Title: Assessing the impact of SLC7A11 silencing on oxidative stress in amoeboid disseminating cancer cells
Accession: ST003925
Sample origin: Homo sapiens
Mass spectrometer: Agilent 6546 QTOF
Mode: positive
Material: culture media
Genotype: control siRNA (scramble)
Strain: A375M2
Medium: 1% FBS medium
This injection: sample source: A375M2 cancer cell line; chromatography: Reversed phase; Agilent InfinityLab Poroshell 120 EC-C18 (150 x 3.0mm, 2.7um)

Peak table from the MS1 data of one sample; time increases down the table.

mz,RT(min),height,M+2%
164.000,8.72,2.0e4,-
122.044,8.72,1.5e4,-
120.011,8.72,1.3e4,-
164.088,8.72,1.2e4,-
547.951,8.72,1.1e4,-
258.003,8.72,8.6e3,-
375.981,8.72,8.5e3,-
396.894,8.72,7.6e3,-
122.027,8.72,7.2e3,-
430.148,8.72,6.3e3,-
249.059,8.74,3.1e4,-
410.165,8.74,3.0e4,-
122.070,8.74,2.1e4,-
771.096,8.74,9.7e3,-
338.001,8.74,8.6e3,-
138.021,8.74,8.6e3,-
297.139,8.74,7.8e3,-
598.051,8.74,7.4e3,-
384.137,8.76,3.8e4,20
541.209,8.76,2.1e4,28
562.089,8.76,1.4e4,-
576.077,8.76,1.3e4,-
353.099,8.76,8.0e3,-
416.087,8.76,7.8e3,-
440.985,8.76,6.7e3,-
140.069,8.77,1.9e4,-
557.187,8.77,1.6e4,-
594.967,8.77,1.4e4,-
678.173,8.77,1.1e4,-
635.240,8.77,1.1e4,-
614.023,8.77,1.1e4,-
122.035,8.77,8.1e3,-
409.124,8.77,8.1e3,-
588.225,8.77,7.9e3,-
607.117,8.77,7.0e3,-
321.577,8.77,6.7e3,-
849.154,8.77,6.4e3,-
141.056,8.79,4.2e4,-
198.951,8.79,3.3e4,-
410.186,8.79,2.7e4,-
140.048,8.79,2.0e4,-
447.130,8.79,1.9e4,-
431.164,8.79,1.8e4,-
623.092,8.79,1.7e4,-
651.218,8.79,1.6e4,-
243.050,8.79,1.3e4,-
1031.270,8.79,1.2e4,-
206.109,8.79,1.1e4,-
119.075,8.79,1.0e4,-
114.045,8.79,9.7e3,-
104.048,8.79,9.3e3,-
604.202,8.79,8.2e3,-
374.913,8.79,7.5e3,-
114.033,8.79,7.4e3,-
129.056,8.79,7.1e3,-
607.112,8.79,6.6e3,77
189.081,8.81,4.3e4,-
116.061,8.81,3.9e4,-
103.053,8.81,3.6e4,-
419.005,8.81,2.6e4,-
105.069,8.81,2.4e4,-
147.070,8.81,1.7e4,-
105.043,8.81,1.6e4,-
160.084,8.81,1.1e4,-
102.045,8.81,1.0e4,-
403.028,8.81,8.3e3,-
385.314,8.81,8.3e3,-
106.064,8.81,8.3e3,-
261.142,8.82,3.4e4,10
283.124,8.82,1.3e4,-
244.116,8.82,1.1e4,-
456.952,8.82,6.8e3,-
958.394,8.84,1.1e4,-
788.397,8.84,8.0e3,-
405.125,8.84,6.7e3,-
360.163,8.86,3.2e4,-
394.703,8.86,1.8e4,-
443.319,8.86,1.6e4,-
419.225,8.86,1.4e4,-
198.111,8.86,8.7e3,-
130.049,8.86,8.4e3,-
235.116,8.86,6.9e3,-
428.150,8.87,1.6e4,-
289.086,8.87,1.4e4,-
319.133,8.87,1.1e4,-
327.033,8.87,9.0e3,-
302.147,8.87,8.2e3,-
502.996,8.87,8.0e3,-
197.987,8.87,6.4e3,-
316.209,8.89,2.7e4,-
311.068,8.89,2.5e4,-
213.121,8.89,2.2e4,-
357.069,8.89,1.1e4,-
420.184,8.89,6.4e3,-
209.126,8.91,1.6e4,-
352.145,8.91,1.0e4,-
169.095,8.92,1.9e4,-
311.106,8.92,1.8e4,22
267.063,8.92,1.1e4,-
108.080,8.92,8.0e3,-
472.136,8.92,6.6e3,-
417.096,8.92,6.4e3,-
124.074,8.94,4.6e4,-
144.101,8.94,4.4e4,-
141.064,8.94,4.0e4,-
793.321,8.94,2.7e4,21
507.226,8.94,2.7e4,19
479.021,8.94,2.6e4,-
155.080,8.94,2.4e4,-
529.210,8.94,2.3e4,16
179.116,8.94,2.1e4,-
101.070,8.94,2.0e4,-
545.184,8.94,2.0e4,-
441.064,8.94,1.9e4,-
699.165,8.94,1.9e4,-
721.144,8.94,1.7e4,-
110.059,8.94,1.6e4,-
113.070,8.94,1.6e4,-
787.308,8.94,1.6e4,-
809.291,8.94,1.5e4,-
765.327,8.94,1.5e4,-
115.085,8.94,1.2e4,-
128.069,8.94,1.2e4,-
494.988,8.94,1.2e4,-
443.053,8.94,1.1e4,-
162.048,8.94,1.1e4,-
303.069,8.94,1.1e4,-
815.308,8.94,9.9e3,-
197.362,8.94,9.8e3,-
654.983,8.94,9.4e3,-
152.069,8.94,9.2e3,-
743.127,8.94,8.4e3,-
485.037,8.94,8.4e3,-
327.084,8.94,8.2e3,-
463.045,8.94,8.2e3,-
142.085,8.94,8.1e3,-
737.111,8.94,7.9e3,-
197.378,8.94,7.6e3,-
197.395,8.94,7.0e3,-
349.065,8.94,6.8e3,-
670.950,8.94,6.7e3,-
127.122,8.94,6.5e3,-
716.210,8.94,6.4e3,-
100.075,8.94,6.1e3,-
698.949,8.94,6.0e3,-
633.003,8.96,1.6e4,-
501.003,8.96,1.0e4,-
225.121,8.96,1.0e4,-
676.963,8.96,6.4e3,-
444.184,8.99,1.8e4,-
193.093,8.99,7.3e3,-
566.840,8.99,6.4e3,-
457.202,8.99,6.0e3,-
211.142,9.01,4.1e4,-
122.070,9.01,1.3e4,-
171.111,9.01,1.1e4,-
123.078,9.01,8.5e3,-
298.163,9.01,8.1e3,-
374.902,9.01,8.0e3,-
428.825,9.02,1.7e4,-
117.930,9.02,8.8e3,-
102.925,9.04,2.6e4,-
298.868,9.04,1.5e4,-
140.949,9.04,7.4e3,-
926.143,9.04,7.1e3,-
390.878,9.06,2.9e4,-
176.970,9.06,2.7e4,-
694.860,9.06,1.5e4,-
450.154,9.06,1.4e4,-
223.140,9.06,1.3e4,-
164.984,9.06,1.3e4,-
695.112,9.06,1.2e4,-
246.932,9.06,7.9e3,-
252.863,9.06,7.1e3,-
599.386,9.06,7.1e3,-
694.613,9.06,6.7e3,-
450.807,9.06,6.7e3,-
236.898,9.07,3.6e4,-
412.859,9.07,1.7e4,-
180.928,9.07,1.4e4,21
561.516,9.07,9.5e3,-
218.888,9.07,9.3e3,-
258.880,9.07,8.8e3,-
244.152,9.07,7.4e3,-
210.072,9.07,7.1e3,-
128.026,9.07,6.8e3,-
109.942,9.07,6.1e3,-
136.049,9.09,3.6e4,-
116.940,9.09,2.3e4,-
198.939,9.09,1.7e4,-
218.938,9.09,1.0e4,-
200.927,9.09,7.4e3,-
561.715,9.09,6.6e3,-
100.111,9.09,6.4e3,-
282.891,9.09,6.1e3,-
634.094,9.11,1.6e4,-
134.095,9.11,1.4e4,-
434.841,9.11,9.8e3,-
126.935,9.11,8.0e3,-
120.080,9.12,4.3e4,-
